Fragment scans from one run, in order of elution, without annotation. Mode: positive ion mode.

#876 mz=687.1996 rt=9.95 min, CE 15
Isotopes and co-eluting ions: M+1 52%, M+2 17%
147.067 29; 149.045 14; 154.094 11; 207.033 42; 221.085 21; 222.082 16; 222.989 13; 223.086 13; 224.082 14; 269.994 19; 283.050 22; 341.013 30; 342.012 18; 342.019 16; 343.014 100; 344.015 15; 344.995 10; 345.013 12; 355.072 10; 357.067 38; 361.026 10; 400.985 12; 429.087 28; 431.081 38; 432.093 14; 477.004 27; 505.259 13; 687.196 19

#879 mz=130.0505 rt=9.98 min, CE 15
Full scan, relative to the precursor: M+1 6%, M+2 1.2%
100.937 100; 109.959 49; 118.088 47; 130.048 44

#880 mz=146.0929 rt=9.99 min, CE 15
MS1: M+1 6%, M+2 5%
128.080 48; 130.049 100; 140.329 52

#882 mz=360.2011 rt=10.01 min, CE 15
109.074 29; 119.049 41; 119.086 29; 121.065 45; 127.035 26; 135.080 63; 139.079 42; 163.077 58; 191.039 38; 201.043 48; 222.989 30; 240.089 26; 255.938 30; 265.114 36; 268.296 59; 268.303 39; 269.296 40; 269.301 100; 270.178 24; 272.196 29; 285.119 23; 303.819 26; 310.199 26; 326.988 25; 328.958 25; 328.982 30; 347.133 63; 360.200 61

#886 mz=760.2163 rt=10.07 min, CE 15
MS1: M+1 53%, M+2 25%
147.066 20; 148.067 15; 151.040 6; 207.029 10; 207.037 7; 208.032 11; 221.083 17; 267.001 11; 281.051 100; 282.051 41; 283.046 20; 283.055 12; 284.049 11; 326.964 8; 327.964 6; 341.013 15; 341.021 15; 342.018 32; 343.009 21; 355.072 11; 356.067 7; 415.029 10; 416.035 6; 417.027 7; 429.086 11; 430.083 13; 504.108 6; 760.213 13

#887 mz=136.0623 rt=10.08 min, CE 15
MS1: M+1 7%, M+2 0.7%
119.035 100; 136.059 12

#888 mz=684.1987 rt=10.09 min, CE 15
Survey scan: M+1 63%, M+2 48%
147.066 25; 149.045 6; 207.031 38; 208.031 8; 221.084 58; 222.087 9; 266.023 6; 266.998 30; 268.994 5; 281.052 25; 295.107 5; 324.983 11; 325.983 5; 341.017 100; 342.012 12; 342.018 16; 343.013 28; 344.015 5; 355.068 38; 356.068 9; 357.070 6; 400.979 14; 401.984 6; 429.086 48; 430.080 9; 430.093 11; 431.082 9; 684.200 7

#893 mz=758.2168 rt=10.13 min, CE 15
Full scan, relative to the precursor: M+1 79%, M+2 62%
147.063 7; 147.067 21; 149.045 5; 207.031 18; 221.083 34; 222.086 8; 266.998 11; 267.003 6; 281.051 100; 282.051 25; 283.047 9; 326.964 15; 327.964 5; 341.016 47; 342.015 13; 343.018 4; 355.067 21; 356.072 10; 357.068 4; 415.033 13; 416.036 7; 417.031 5; 429.085 13; 430.087 6; 503.106 19; 504.102 5; 504.116 4; 758.225 7

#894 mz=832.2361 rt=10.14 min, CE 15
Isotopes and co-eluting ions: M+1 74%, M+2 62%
147.066 16; 148.067 3; 207.031 12; 209.029 5; 221.083 38; 221.089 13; 222.084 6; 266.998 30; 268.992 3; 281.050 64; 282.048 6; 282.056 6; 283.046 8; 324.987 3; 326.964 9; 341.017 30; 342.021 5; 355.068 100; 356.071 27; 357.065 14; 400.980 3; 415.028 5; 415.038 3; 416.039 3; 429.084 4; 429.092 10; 832.228 6; 832.245 7

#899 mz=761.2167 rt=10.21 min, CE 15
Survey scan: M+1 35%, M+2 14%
147.066 42; 149.045 19; 207.030 17; 221.082 38; 222.080 13; 266.998 19; 281.050 100; 282.049 53; 282.059 15; 283.045 50; 283.052 37; 284.046 15; 326.964 26; 326.986 13; 327.966 19; 342.020 25; 343.013 60; 343.023 12; 344.017 17; 355.066 16; 357.060 12; 357.071 12; 358.065 12; 417.036 22; 430.082 11; 503.098 13; 505.105 22; 761.222 18

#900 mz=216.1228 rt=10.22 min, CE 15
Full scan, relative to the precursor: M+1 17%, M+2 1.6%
111.044 13; 113.073 18; 126.092 13; 132.049 30; 135.067 13; 135.095 16; 138.094 100; 141.069 16; 148.063 17; 149.093 13; 158.000 13; 163.127 12; 173.134 22; 173.994 35; 174.096 27; 180.106 23; 181.106 38; 188.079 15; 190.092 11; 216.120 67

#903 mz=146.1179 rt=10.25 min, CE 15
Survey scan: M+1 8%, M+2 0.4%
105.952 18; 144.076 16; 146.118 100

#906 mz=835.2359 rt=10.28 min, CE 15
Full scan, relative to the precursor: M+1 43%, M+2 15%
147.068 12; 149.046 9; 221.086 49; 222.081 22; 266.995 26; 267.998 33; 268.996 20; 281.050 61; 282.049 41; 283.048 63; 325.980 9; 328.960 16; 342.017 17; 343.020 15; 355.061 12; 355.072 53; 356.071 50; 357.066 100; 358.070 11; 402.979 14; 403.970 11; 415.041 12; 416.034 9; 417.031 9; 429.090 9; 431.084 13; 704.982 9; 835.239 28

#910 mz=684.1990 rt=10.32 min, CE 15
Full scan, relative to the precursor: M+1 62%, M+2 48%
147.066 8; 149.045 14; 207.033 36; 208.033 9; 221.083 51; 222.085 5; 266.996 37; 267.998 7; 281.051 23; 283.046 5; 300.090 6; 324.986 19; 341.016 100; 342.015 28; 342.022 10; 343.014 13; 344.015 5; 355.069 36; 356.073 10; 357.069 10; 400.984 12; 429.084 28; 429.094 16; 430.087 22; 431.086 10; 432.089 6; 475.009 7; 684.203 9

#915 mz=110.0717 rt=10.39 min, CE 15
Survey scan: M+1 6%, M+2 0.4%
103.854 100

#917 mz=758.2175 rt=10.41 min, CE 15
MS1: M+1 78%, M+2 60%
147.066 25; 149.045 15; 207.030 9; 207.034 11; 221.084 39; 223.079 5; 266.999 12; 281.045 29; 281.051 100; 282.049 14; 282.056 7; 283.048 10; 299.062 8; 324.987 6; 326.966 22; 341.017 47; 342.015 20; 343.014 7; 355.069 22; 415.025 5; 415.036 12; 416.040 5; 429.087 17; 430.088 6; 503.105 10; 504.107 8; 758.210 10; 758.226 10

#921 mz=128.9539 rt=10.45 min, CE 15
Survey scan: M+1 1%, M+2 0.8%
113.318 100

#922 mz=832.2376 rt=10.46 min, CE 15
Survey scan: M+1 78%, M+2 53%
147.064 13; 149.046 12; 207.031 17; 208.034 4; 221.085 39; 266.998 29; 267.998 10; 281.052 74; 282.052 15; 283.050 11; 295.107 4; 326.965 11; 341.018 23; 342.020 4; 343.016 5; 355.069 100; 356.071 29; 357.067 12; 357.075 5; 400.982 8; 415.031 6; 415.045 4; 416.039 5; 417.031 5; 429.086 14; 430.094 5; 503.098 5; 832.241 14

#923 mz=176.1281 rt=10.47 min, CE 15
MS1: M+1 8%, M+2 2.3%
107.054 78; 116.102 100; 124.338 65

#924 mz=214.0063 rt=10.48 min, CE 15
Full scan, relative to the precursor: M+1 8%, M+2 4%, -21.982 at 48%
124.097 35; 134.994 35; 142.048 32; 146.070 39; 146.080 51; 177.067 45; 183.056 55; 214.003 34; 214.010 100

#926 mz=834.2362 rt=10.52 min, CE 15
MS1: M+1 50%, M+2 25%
147.066 19; 207.032 22; 221.081 37; 221.087 36; 222.085 19; 223.080 17; 225.044 12; 266.998 54; 267.999 29; 268.995 24; 281.050 100; 282.053 69; 283.048 42; 326.963 16; 341.011 12; 341.020 20; 342.019 13; 343.014 10; 355.069 95; 356.068 58; 357.067 42; 358.070 23; 416.038 10; 430.089 11; 468.761 10; 505.105 17; 586.884 11; 834.233 38

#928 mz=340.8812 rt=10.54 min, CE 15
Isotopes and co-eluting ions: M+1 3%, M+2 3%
119.146 7; 123.081 3; 128.954 100; 164.934 3; 167.983 3; 176.129 2; 201.833 3; 220.152 2; 226.212 2; 232.114 3; 240.233 3; 242.792 2; 294.936 3; 296.921 3; 297.928 3; 314.920 2; 318.081 2; 324.990 3; 325.203 2; 325.993 4; 326.963 12; 326.970 9; 326.994 4

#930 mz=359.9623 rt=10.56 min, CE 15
120.082 20; 128.953 100; 129.120 12; 131.103 12; 140.054 13; 142.101 22; 144.101 17; 146.925 15; 156.946 35; 176.136 17; 186.912 21; 194.178 15; 194.963 17; 198.971 26; 198.980 17; 208.978 15; 214.102 36; 234.056 16; 240.274 29; 261.194 21; 268.299 73; 294.867 12; 324.984 12; 326.961 12; 327.969 14; 336.786 17; 342.019 13; 343.018 19

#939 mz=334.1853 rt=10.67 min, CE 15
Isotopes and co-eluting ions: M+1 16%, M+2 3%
100.120 10; 109.066 51; 111.071 10; 119.054 15; 128.064 12; 128.954 72; 129.956 8; 137.060 56; 138.063 12; 144.102 19; 151.046 11; 174.183 7; 184.968 8; 185.078 10; 186.911 20; 191.084 11; 199.986 12; 203.026 10; 215.125 7; 218.168 13; 239.091 17; 239.101 14; 240.265 8; 243.030 7; 254.153 10; 263.155 13; 323.266 8; 334.183 100

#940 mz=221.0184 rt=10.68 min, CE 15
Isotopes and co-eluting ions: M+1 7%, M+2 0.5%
106.064 85; 110.096 51; 117.058 55; 138.948 66; 145.087 66; 148.968 53; 152.109 43; 156.963 36; 158.960 34; 160.955 34; 163.042 70; 163.122 49; 164.105 66; 164.138 43; 177.065 79; 179.083 62; 190.084 72; 190.996 34; 204.171 40; 206.116 100; 207.010 45; 207.031 77; 207.142 57

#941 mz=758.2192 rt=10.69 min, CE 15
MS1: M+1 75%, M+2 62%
128.952 6; 147.066 17; 149.045 8; 207.033 17; 208.032 6; 221.084 27; 222.084 6; 267.001 12; 281.050 100; 282.052 32; 283.048 16; 284.050 5; 324.984 4; 326.964 19; 328.963 6; 341.017 62; 342.018 11; 343.014 10; 355.067 28; 356.069 6; 415.033 16; 416.037 6; 417.032 6; 429.086 18; 430.089 5; 503.110 12; 504.106 4; 758.226 9

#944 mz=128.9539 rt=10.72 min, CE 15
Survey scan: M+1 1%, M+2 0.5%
105.035 31; 106.944 100; 111.051 42; 113.878 35; 115.886 94; 117.127 81; 118.118 33; 124.898 71

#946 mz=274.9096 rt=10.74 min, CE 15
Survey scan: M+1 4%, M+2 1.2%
102.093 9; 116.059 3; 128.954 100; 129.155 3; 129.956 2; 130.959 2; 144.077 2; 146.073 2; 146.983 4; 154.077 7; 171.073 3; 171.996 2; 173.051 3; 176.106 2; 201.044 16; 201.050 7; 202.158 3; 212.105 2; 225.115 4; 231.145 2; 234.912 2; 247.009 2; 247.215 3; 248.199 2; 261.081 4

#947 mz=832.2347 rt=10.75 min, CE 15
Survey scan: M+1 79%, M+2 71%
147.066 17; 149.046 10; 207.031 22; 221.084 48; 222.087 8; 266.998 28; 267.999 6; 268.997 4; 281.052 82; 282.052 23; 283.047 9; 315.977 4; 326.965 6; 327.966 5; 341.013 10; 341.020 9; 342.015 6; 355.069 100; 356.069 33; 357.064 10; 357.071 14; 400.980 9; 400.993 8; 401.981 4; 415.032 10; 429.090 9; 578.132 4; 832.229 14

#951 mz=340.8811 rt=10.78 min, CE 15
104.109 3; 106.069 4; 124.999 7; 128.954 100; 147.089 4; 151.089 3; 154.084 4; 176.219 12; 181.075 3; 184.098 4; 200.045 3; 206.925 3; 230.158 4; 240.249 4; 241.235 4; 249.984 3; 250.283 3; 255.971 3; 271.108 9; 277.913 8; 296.120 3; 296.297 3; 309.183 3; 324.987 16; 326.963 8; 326.972 9; 326.990 3; 327.967 7

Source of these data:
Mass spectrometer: Waters SYNAPT G2-S
